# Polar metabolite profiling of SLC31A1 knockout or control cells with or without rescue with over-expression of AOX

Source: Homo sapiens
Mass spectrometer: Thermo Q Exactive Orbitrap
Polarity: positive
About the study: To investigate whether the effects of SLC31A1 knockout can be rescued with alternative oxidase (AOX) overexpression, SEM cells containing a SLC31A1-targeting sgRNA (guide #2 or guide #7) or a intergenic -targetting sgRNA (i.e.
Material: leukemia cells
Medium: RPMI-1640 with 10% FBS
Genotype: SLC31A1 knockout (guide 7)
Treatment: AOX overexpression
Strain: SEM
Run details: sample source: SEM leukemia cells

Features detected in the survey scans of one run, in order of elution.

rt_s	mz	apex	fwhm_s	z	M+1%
617	284.098	5.0e4	66	-	-
617	374.107	4.4e4	15	-	-
617	300.038	4.1e4	17	-	-
617	317.086	4.0e4	8	-	-
617	179.064	3.7e4	12	-	-
617	267.091	3.2e4	8	-	-
618	482.113	7.7e4	26	-	-
618	531.157	4.4e4	17	-	-
618	281.098	3.9e4	12	-	-
620	172.024	2.2e5	18	-	-
620	314.134	1.2e5	97	-	-
620	184.082	7.9e4	38	-	-
620	434.094	4.3e4	17	-	-
620	488.003	4.2e4	15	-	-
621	324.058	2.8e5	12	-	-
621	314.074	2.3e5	17	-	-
621	390.102	1.2e5	47	-	-
621	368.081	8.4e4	48	-	-
621	248.087	8.0e4	18	-	-
623	463.071	1.7e5	18	-	-
623	409.111	1.3e5	26	-	-
623	243.026	7.7e4	21	-	-
623	360.054	7.3e4	30	-	-
623	422.127	4.3e4	8	-	-
623	340.122	3.8e4	8	-	-
625	357.055	9.1e4	12	-	-
625	283.019	4.0e4	9	-	-
626	369.053	3.6e5	14	1	13
626	442.118	1.6e5	53	-	-
626	348.074	1.5e5	8	-	-
628	386.094	1.8e5	18	-	-
628	209.077	1.1e5	30	-	-
628	484.129	1.1e5	24	-	-
628	474.098	7.6e4	20	-	-
628	357.139	5.5e4	33	-	-
628	146.093	5.3e4	17	-	-
628	183.040	5.3e4	17	-	-
628	385.026	4.7e4	9	-	-
628	385.086	4.6e4	9	-	-
628	393.290	3.9e4	20	-	-
629	223.075	2.3e5	14	-	-
629	319.076	1.7e5	32	-	-
629	285.071	1.6e5	26	-	-
629	273.072	1.6e5	17	-	-
629	489.084	1.2e5	15	-	-
629	430.107	1.2e5	23	-	-
629	317.047	1.1e5	27	-	-
629	405.112	9.7e4	58	-	-
629	190.082	9.4e4	27	-	-
629	440.102	8.0e4	33	-	-
629	387.102	7.8e4	20	-	-
629	618.146	5.6e4	17	-	-
629	386.080	5.1e4	20	-	-
629	304.102	4.4e4	8	-	-
629	490.140	4.3e4	11	-	-
631	347.058	3.9e5	17	-	-
631	345.042	1.9e5	15	-	-
631	431.078	1.5e5	38	-	-
631	389.069	1.0e5	41	-	-
631	389.129	8.6e4	11	-	-
631	447.073	8.3e4	109	-	-
631	540.156	6.5e4	20	-	-
631	478.061	5.5e4	6	-	-
631	429.123	4.7e4	38	-	-
631	429.061	4.6e4	21	-	-
631	290.087	4.2e4	20	-	-
631	294.129	4.1e4	17	-	-
632	227.055	2.8e5	14	-	-
632	184.049	1.8e5	14	-	-
632	417.113	1.3e5	14	-	-
632	415.084	1.2e5	20	-	-
632	476.114	8.9e4	14	-	-
632	363.032	8.3e4	18	-	-
632	299.037	4.5e4	23	-	-
632	75.055	4.1e4	36	-	-
634	348.055	3.1e5	17	-	-
634	274.056	1.8e5	24	-	-
634	370.133	1.6e5	14	-	-
634	378.102	9.0e4	64	-	-
634	453.086	5.6e4	20	-	-
634	362.069	5.3e4	11	-	-
634	402.112	5.2e4	39	-	-
634	328.076	5.2e4	29	-	-
634	412.096	5.2e4	38	-	-
634	421.096	5.0e4	38	-	-
634	505.118	4.3e4	14	-	-
635	318.092	4.2e5	14	1	13
635	339.102	3.9e5	39	-	-
635	304.066	3.8e5	21	1	14
635	322.076	3.5e5	35	-	-
635	261.072	2.8e5	12	-	-
635	426.123	2.5e5	70	-	-
635	448.119	2.2e5	50	1	20
635	261.061	2.1e5	23	-	-
635	305.049	1.9e5	24	-	-
635	289.055	1.8e5	62	-	-
635	259.045	1.7e5	29	-	-
635	171.005	1.5e5	11	-	-
635	263.076	1.5e5	91	-	-
635	200.056	1.4e5	14	-	-
635	301.053	1.4e5	18	-	-
635	271.044	1.2e5	29	-	-
635	424.108	1.2e5	79	-	-
635	282.082	1.1e5	17	-	-
635	286.055	8.0e4	21	-	-
635	361.075	7.7e4	36	-	-
635	431.092	7.3e4	53	-	-
635	377.070	7.0e4	97	-	-
635	447.135	6.5e4	38	-	-
635	168.011	6.3e4	27	-	-
635	598.141	6.3e4	12	-	-
635	354.102	6.1e4	54	-	-
635	336.103	5.9e4	39	-	-
635	196.061	5.4e4	36	-	-
635	295.084	5.1e4	33	-	-
635	211.024	4.9e4	14	-	-
635	195.029	4.8e4	12	-	-
635	234.061	4.7e4	38	-	-
635	138.091	4.6e4	438	-	-
635	360.092	4.5e4	21	-	-
635	323.060	4.4e4	11	-	-
635	312.071	4.2e4	11	-	-
637	276.071	3.3e5	39	-	-
637	350.071	1.9e5	54	-	-
637	167.034	1.8e5	17	-	-
637	349.087	1.7e5	27	-	-
637	245.066	1.1e5	27	-	-
637	265.055	1.1e5	14	-	-
637	307.076	1.1e5	27	-	-
637	306.081	9.6e4	52	-	-
637	182.045	9.3e4	23	-	-
637	383.117	9.0e4	38	-	-
637	259.056	8.2e4	21	-	-
637	348.091	7.8e4	83	-	-
637	139.039	7.6e4	21	-	-
637	225.039	7.6e4	20	-	-
637	287.039	7.0e4	26	-	-
637	185.045	6.8e4	26	-	-
637	228.050	6.1e4	45	-	-
637	388.086	5.8e4	71	-	-
637	303.070	5.7e4	67	-	-
637	183.029	5.7e4	26	-	-
637	173.044	5.6e4	15	-	-
637	154.050	5.4e4	50	-	-
637	127.039	5.3e4	44	-	-
637	137.023	5.2e4	29	-	-
637	316.065	5.2e4	70	-	-
637	327.070	5.1e4	45	-	-
637	486.125	4.7e4	17	-	-
637	330.081	4.3e4	15	-	-
637	384.112	4.0e4	20	-	-
637	241.082	4.0e4	14	-	-
637	209.044	3.8e4	18	-	-
638	367.097	3.5e5	56	1	12
638	334.076	2.0e5	14	-	-
638	447.018	1.4e5	15	-	-
638	279.071	1.3e5	44	-	-
638	277.055	1.3e5	30	-	-
638	205.082	9.5e4	15	-	-
638	476.033	7.9e4	11	-	-
638	200.041	6.2e4	12	-	-
638	466.130	5.6e4	77	-	-
638	333.081	5.2e4	17	-	-
638	444.100	4.9e4	8	-	-
638	467.131	4.5e4	17	-	-
638	247.045	4.5e4	8	-	-
638	279.090	4.5e4	53	-	-
638	146.045	3.6e4	9	-	-
640	442.062	4.0e5	23	-	-
640	411.112	2.9e5	18	-	-
640	275.040	2.9e5	15	-	-
640	338.071	2.5e5	26	-	-
640	219.050	2.0e5	14	-	-
640	213.039	1.3e5	23	-	-
640	441.065	1.2e5	20	-	-
640	300.092	8.7e4	27	-	-
640	458.022	8.6e4	11	-	-
640	246.985	7.7e4	24	-	-
640	190.035	4.9e4	17	-	-
640	143.082	4.8e4	120	-	-
640	241.033	4.8e4	12	-	-
641	273.037	3.8e5	14	-	-
641	319.063	2.1e5	58	-	-
641	313.066	1.8e5	17	-	-
641	258.061	1.6e5	33	-	-
641	201.040	9.7e4	18	-	-
641	313.029	7.4e4	12	-	-
641	428.073	5.9e4	14	-	-
643	330.102	3.6e5	14	-	-
643	295.065	2.8e5	12	-	-
643	331.076	1.9e5	32	-	-
643	312.092	1.4e5	36	-	-
643	438.135	1.4e5	14	-	-
643	346.123	1.4e5	18	-	-
643	175.071	1.3e5	15	-	-
643	452.102	9.8e4	93	-	-
643	345.081	8.4e4	56	-	-
643	389.081	8.1e4	26	-	-
643	367.070	6.5e4	49	-	-
643	291.047	6.0e4	8	-	-
